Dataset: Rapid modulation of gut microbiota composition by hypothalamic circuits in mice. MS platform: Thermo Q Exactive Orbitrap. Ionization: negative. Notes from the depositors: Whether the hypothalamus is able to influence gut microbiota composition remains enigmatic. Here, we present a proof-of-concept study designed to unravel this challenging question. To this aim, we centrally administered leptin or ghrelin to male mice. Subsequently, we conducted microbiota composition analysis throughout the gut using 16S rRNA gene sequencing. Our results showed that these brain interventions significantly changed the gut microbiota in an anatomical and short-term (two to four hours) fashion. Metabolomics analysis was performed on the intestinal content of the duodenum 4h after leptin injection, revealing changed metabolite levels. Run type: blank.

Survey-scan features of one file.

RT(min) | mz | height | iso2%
15.01 | 162.8402 | 2.2e6 | 29
15.01 | 214.8806 | 1.5e6 | -
15.01 | 216.8774 | 4.4e5 | -
15.01 | 90.9811 | 4.0e5 | -
15.01 | 68.9958 | 3.2e5 | -
15.01 | 159.8797 | 2.9e5 | -
15.01 | 91.0269 | 2.7e5 | -
15.01 | 102.0206 | 2.4e5 | -
15.12 | 91.0044 | 2.2e8 | -
15.17 | 61.9883 | 7.2e6 | -
15.17 | 89.0251 | 3.5e6 | -
15.17 | 247.0308 | 2.9e6 | -
15.17 | 269.0125 | 6.1e5 | -
15.17 | 231.9320 | 4.3e5 | -
15.44 | 146.9672 | 1.1e7 | -
15.44 | 68.9958 | 3.1e5 | -
15.49 | 91.0044 | 2.2e8 | 1
15.54 | 61.9883 | 6.3e6 | -
15.54 | 160.8431 | 2.6e6 | -
15.70 | 158.9796 | 6.6e5 | -
15.76 | 91.0279 | 4.0e5 | -
15.76 | 241.8992 | 3.3e5 | -
15.81 | 128.0366 | 2.8e6 | -
15.81 | 164.8371 | 7.4e5 | -
15.87 | 162.8402 | 2.4e6 | -
15.87 | 191.8560 | 4.7e5 | -
15.87 | 185.8665 | 2.6e5 | -
15.92 | 187.8619 | 4.8e6 | 60
15.92 | 160.8431 | 2.6e6 | -
15.92 | 214.8806 | 1.8e6 | -
15.92 | 216.8773 | 5.8e5 | -
15.92 | 209.9496 | 3.9e5 | 12
15.92 | 159.8797 | 3.7e5 | -
15.92 | 90.9816 | 3.7e5 | -
16.03 | 146.9672 | 1.1e7 | -
16.03 | 93.0088 | 2.1e6 | -
16.03 | 68.9958 | 3.5e5 | -
16.13 | 61.9883 | 6.5e6 | -
16.19 | 163.0746 | 1.0e7 | -
16.19 | 226.0697 | 1.8e6 | -
16.19 | 248.0511 | 8.5e5 | -
16.19 | 231.0612 | 6.6e5 | -
16.19 | 349.1363 | 5.2e5 | -
16.19 | 327.1543 | 5.2e5 | -
16.19 | 162.0712 | 3.6e5 | -
16.29 | 89.0251 | 3.5e6 | -
16.35 | 187.8618 | 1.5e6 | -
16.35 | 162.8402 | 8.6e5 | -
16.35 | 214.8806 | 5.8e5 | -
16.40 | 68.9958 | 3.2e5 | -
16.51 | 183.1136 | 7.1e6 | -
16.51 | 229.1186 | 6.6e5 | -
16.51 | 251.1002 | 6.3e5 | -
16.51 | 246.1083 | 4.0e5 | -
16.51 | 174.0029 | 3.5e5 | -
16.51 | 138.0947 | 3.1e5 | -
16.51 | 268.0900 | 2.8e5 | -
16.67 | 91.0275 | 4.4e5 | -
16.78 | 91.0044 | 2.3e8 | 1
16.78 | 187.8619 | 4.9e6 | 61
16.78 | 128.0366 | 4.0e6 | -
16.78 | 162.8403 | 2.6e6 | -
16.78 | 160.8431 | 2.5e6 | -
16.78 | 214.8806 | 1.9e6 | -
16.78 | 164.8371 | 7.4e5 | -
16.78 | 135.0326 | 7.4e5 | -
16.78 | 216.8774 | 5.7e5 | -
16.78 | 191.8560 | 4.3e5 | -
16.78 | 159.8797 | 3.3e5 | -
16.78 | 185.8666 | 3.3e5 | -
16.78 | 68.9958 | 3.1e5 | -
16.78 | 241.8993 | 2.5e5 | -
16.83 | 91.0284 | 3.2e5 | -
16.89 | 90.9809 | 3.9e5 | -
16.94 | 89.0251 | 3.9e6 | -
16.94 | 91.0271 | 4.1e5 | -
16.99 | 153.1136 | 3.2e5 | -
17.05 | 91.0044 | 2.1e8 | -
17.15 | 91.0044 | 2.2e8 | -
17.26 | 132.8691 | 7.6e5 | -
17.26 | 190.9293 | 6.7e5 | -
17.53 | 146.9672 | 1.1e7 | -
17.53 | 160.8431 | 2.8e6 | -
17.53 | 68.9958 | 3.0e5 | -
17.58 | 91.0277 | 4.8e5 | -
17.64 | 91.0044 | 2.1e8 | 1
17.69 | 61.9883 | 5.1e6 | -
17.69 | 128.0366 | 3.2e6 | -
17.69 | 90.9813 | 4.3e5 | -
17.74 | 91.0044 | 2.4e8 | -
17.74 | 180.9739 | 2.4e5 | -
17.96 | 128.0366 | 4.5e6 | -
18.01 | 61.9884 | 5.1e6 | -
18.06 | 91.0268 | 4.0e5 | -
18.12 | 91.0044 | 2.3e8 | -
18.12 | 162.8402 | 2.8e6 | -
18.12 | 93.0086 | 2.3e6 | -
18.22 | 91.0044 | 2.1e8 | -
18.38 | 68.9958 | 2.8e5 | -
18.44 | 146.9672 | 1.0e7 | -
